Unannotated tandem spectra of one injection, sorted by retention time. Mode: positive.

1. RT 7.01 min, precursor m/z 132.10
55.934; 19% | 56.931; 5% | 62.927; 22% | 62.980; 4% | 71.932; 14% | 72.928; 18% | 72.936; 65% | 73.937; 58% | 89.941; 23% | 89.953; 4% | 90.902; 100% | 90.939; 39% | 103.958; 9% | 113.951; 5% | 113.959; 24%

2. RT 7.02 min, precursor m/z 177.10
55.936; 46% | 72.937; 19% | 90.901; 25% | 91.055; 46% | 94.894; 13% | 94.901; 44% | 96.960; 32% | 116.921; 7% | 117.933; 14% | 118.091; 14% | 121.028; 35% | 135.913; 23% | 135.920; 8% | 149.022; 100% | 158.970; 81%

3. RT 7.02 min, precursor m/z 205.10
55.932; 7% | 105.068; 70% | 130.063; 100% | 149.018; 36%

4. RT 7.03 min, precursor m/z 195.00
77.045; 48% | 108.052; 28% | 136.046; 32% | 149.070; 100% | 163.074; 70% | 177.092; 54% | 177.127; 36%

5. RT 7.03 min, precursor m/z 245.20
167.878; 100%

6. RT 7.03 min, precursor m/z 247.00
210.874; 100%

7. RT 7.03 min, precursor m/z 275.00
157.025; 44% | 200.853; 100%

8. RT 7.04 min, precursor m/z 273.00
90.975; 21% | 113.963; 95% | 213.818; 65% | 225.063; 100%

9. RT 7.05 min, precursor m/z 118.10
55.933; 15% | 57.935; 7% | 58.065; 100% | 59.072; 24% | 59.928; 8% | 71.928; 31% | 72.936; 68% | 76.930; 7% | 89.940; 27%

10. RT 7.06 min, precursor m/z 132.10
55.935; 23% | 56.935; 9% | 62.931; 12% | 71.930; 21% | 72.934; 49% | 72.944; 7% | 73.934; 10% | 73.941; 4% | 89.941; 19% | 90.903; 100% | 90.938; 18% | 103.953; 5% | 113.960; 21%

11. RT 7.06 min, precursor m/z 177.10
55.934; 37% | 59.931; 13% | 65.041; 22% | 71.925; 14% | 72.936; 48% | 72.940; 11% | 93.032; 16% | 94.900; 36% | 96.956; 16% | 100.956; 17% | 135.921; 10% | 135.932; 22% | 149.024; 100% | 158.959; 31% | 159.078; 8%

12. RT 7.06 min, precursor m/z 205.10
130.923; 100% | 132.935; 50% | 149.125; 18% | 171.952; 38%

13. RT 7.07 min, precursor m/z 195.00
136.043; 100% | 163.077; 22% | 165.070; 37%

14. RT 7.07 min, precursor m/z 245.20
245.069; 100% | 245.092; 86% | 245.131; 14%

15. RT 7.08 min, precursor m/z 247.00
238.878; 100%

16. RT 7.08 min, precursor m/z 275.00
275.140; 23% | 275.158; 100%

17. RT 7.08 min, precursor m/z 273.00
164.873; 20% | 254.850; 75% | 254.869; 100%

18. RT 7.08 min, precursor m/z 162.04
70.064; 9% | 71.929; 3% | 73.028; 100% | 89.041; 15% | 91.059; 12% | 116.051; 10% | 116.073; 22% | 118.060; 15% | 144.045; 17% | 144.066; 7%

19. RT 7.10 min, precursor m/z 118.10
55.934; 38% | 58.064; 100% | 59.072; 28% | 71.928; 38% | 72.936; 87% | 76.929; 8% | 89.940; 16% | 91.053; 4%

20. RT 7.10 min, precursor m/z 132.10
55.935; 7% | 62.927; 6% | 62.980; 7% | 71.929; 13% | 72.937; 38% | 73.939; 29% | 89.937; 10% | 90.902; 100% | 90.939; 3% | 90.947; 5% | 90.977; 5% | 103.952; 8%

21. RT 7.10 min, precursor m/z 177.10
55.933; 41% | 56.941; 25% | 65.039; 49% | 71.932; 16% | 72.938; 44% | 91.053; 18% | 94.897; 18% | 96.955; 14% | 104.052; 19% | 107.908; 19% | 115.052; 5% | 117.930; 35% | 121.024; 41% | 128.946; 21% | 133.013; 16% | 135.929; 11% | 149.023; 100% | 158.957; 24%

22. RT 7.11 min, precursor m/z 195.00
77.043; 14% | 136.043; 37% | 149.070; 96% | 163.077; 100%

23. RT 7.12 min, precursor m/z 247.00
247.049; 32% | 247.095; 100% | 247.141; 11%

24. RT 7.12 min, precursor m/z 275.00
171.873; 100%

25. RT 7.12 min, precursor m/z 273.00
169.871; 100% | 172.866; 50%

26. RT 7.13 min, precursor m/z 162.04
55.931; 7% | 65.037; 5% | 70.065; 21% | 73.028; 100% | 91.053; 4% | 115.049; 5% | 116.070; 49% | 118.063; 14% | 144.066; 8%

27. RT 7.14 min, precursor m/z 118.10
55.933; 20% | 58.065; 100% | 59.073; 32% | 71.929; 36% | 72.937; 94% | 76.929; 8% | 89.938; 17%

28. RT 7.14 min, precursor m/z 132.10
55.934; 30% | 56.931; 5% | 62.928; 20% | 71.927; 26% | 72.927; 21% | 72.937; 46% | 73.936; 38% | 79.050; 8% | 89.941; 21% | 90.902; 100% | 90.939; 27% | 105.062; 5% | 105.069; 5% | 113.953; 6% | 129.058; 8%

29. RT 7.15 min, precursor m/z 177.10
55.934; 72% | 56.941; 6% | 57.940; 19% | 65.038; 28% | 72.935; 80% | 72.942; 14% | 93.071; 32% | 94.898; 58% | 96.959; 66% | 117.932; 68% | 118.084; 37% | 135.926; 54% | 149.022; 100%

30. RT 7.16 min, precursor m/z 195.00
121.068; 26% | 136.047; 42% | 163.077; 100%

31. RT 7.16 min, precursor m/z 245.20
185.885; 100%

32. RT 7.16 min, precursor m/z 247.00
246.867; 55% | 247.095; 18% | 247.119; 100%

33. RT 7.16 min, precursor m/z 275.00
131.067; 6% | 134.090; 100% | 172.866; 9% | 190.023; 12% | 190.029; 13% | 191.939; 10% | 231.044; 11% | 231.062; 8% | 233.875; 8%

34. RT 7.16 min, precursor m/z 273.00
134.090; 90% | 134.098; 77% | 227.072; 100% | 227.098; 67%

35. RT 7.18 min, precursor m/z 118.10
55.934; 30% | 56.944; 6% | 58.064; 92% | 59.073; 28% | 59.928; 5% | 71.928; 25% | 71.936; 4% | 72.936; 100% | 73.037; 3% | 89.938; 23%

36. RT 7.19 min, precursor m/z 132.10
51.021; 12% | 52.032; 13% | 53.035; 4% | 55.935; 24% | 56.933; 4% | 62.928; 29% | 71.927; 28% | 72.934; 52% | 73.937; 61% | 77.038; 13% | 78.044; 42% | 79.051; 47% | 89.940; 42% | 90.904; 100% | 90.939; 14% | 103.952; 9% | 104.062; 4% | 105.060; 4% | 105.067; 27% | 113.964; 8% | 130.063; 20%

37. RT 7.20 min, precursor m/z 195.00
121.062; 29% | 130.060; 89% | 163.070; 100% | 163.084; 50% | 168.010; 34%

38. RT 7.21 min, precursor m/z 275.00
128.052; 6% | 130.065; 44% | 131.072; 22% | 133.081; 6% | 134.088; 100% | 187.006; 7% | 213.007; 8% | 215.018; 6% | 231.043; 8% | 231.059; 16% | 234.027; 16%

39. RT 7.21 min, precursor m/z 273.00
130.064; 44% | 131.067; 11% | 132.076; 50% | 134.092; 56% | 188.011; 100% | 213.022; 28% | 229.056; 44%

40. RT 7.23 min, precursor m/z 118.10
55.934; 26% | 58.065; 100% | 59.072; 38% | 59.930; 3% | 71.929; 42% | 72.937; 88% | 76.935; 12% | 89.033; 3% | 89.941; 34% | 91.054; 26%

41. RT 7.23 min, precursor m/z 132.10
51.017; 4% | 51.024; 4% | 52.026; 4% | 55.934; 16% | 56.934; 8% | 62.927; 12% | 71.928; 26% | 72.929; 14% | 72.938; 33% | 73.937; 23% | 78.042; 19% | 89.934; 5% | 89.940; 10% | 90.903; 100% | 90.942; 22% | 103.957; 14% | 104.054; 19% | 105.062; 24% | 113.952; 12% | 117.054; 11% | 130.056; 8%

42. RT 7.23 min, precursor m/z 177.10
77.037; 4% | 78.041; 8% | 103.053; 5% | 104.057; 10% | 129.052; 3% | 130.065; 15% | 131.068; 100%

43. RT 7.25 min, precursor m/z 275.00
130.065; 100% | 131.072; 46% | 134.089; 7% | 184.993; 7% | 187.008; 47% | 200.865; 4% | 203.001; 19% | 213.000; 7% | 215.011; 34% | 216.987; 8% | 230.995; 24%

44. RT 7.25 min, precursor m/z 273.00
130.065; 100% | 131.070; 57% | 132.075; 36% | 188.011; 22% | 231.991; 30%

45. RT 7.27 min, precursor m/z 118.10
55.936; 27% | 58.065; 100% | 59.072; 19% | 59.931; 3% | 65.036; 8% | 71.929; 36% | 72.937; 89% | 89.941; 16% | 91.053; 16%

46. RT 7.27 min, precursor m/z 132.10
55.934; 21% | 62.928; 23% | 71.930; 11% | 72.935; 65% | 73.938; 27% | 89.937; 18% | 90.903; 100% | 90.940; 8% | 103.958; 10% | 113.957; 11% | 114.960; 4%

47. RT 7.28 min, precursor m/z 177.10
77.037; 5% | 78.041; 6% | 103.053; 4% | 104.057; 9% | 129.051; 4% | 130.064; 16% | 131.068; 100% | 133.013; 4%

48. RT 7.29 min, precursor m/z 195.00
77.043; 100% | 115.051; 61% | 132.098; 16% | 133.085; 16% | 135.044; 66% | 136.048; 100% | 163.077; 55%

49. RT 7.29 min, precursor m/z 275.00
100.932; 21% | 130.066; 100% | 131.071; 64% | 140.070; 4% | 187.004; 19% | 213.008; 46% | 215.011; 31% | 215.821; 20% | 230.998; 5% | 243.117; 22%

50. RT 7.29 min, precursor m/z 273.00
130.064; 30% | 131.072; 30% | 164.872; 100%

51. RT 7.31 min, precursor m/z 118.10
55.934; 22% | 56.943; 5% | 58.065; 100% | 59.072; 27% | 65.037; 3% | 71.929; 40% | 72.937; 83% | 76.932; 5% | 89.940; 21% | 91.053; 9%

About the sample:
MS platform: ABI Sciex 5600 TripleTOF
Study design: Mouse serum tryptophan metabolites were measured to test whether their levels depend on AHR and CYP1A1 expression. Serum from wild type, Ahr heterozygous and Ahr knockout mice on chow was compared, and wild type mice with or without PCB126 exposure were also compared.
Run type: standard
Sample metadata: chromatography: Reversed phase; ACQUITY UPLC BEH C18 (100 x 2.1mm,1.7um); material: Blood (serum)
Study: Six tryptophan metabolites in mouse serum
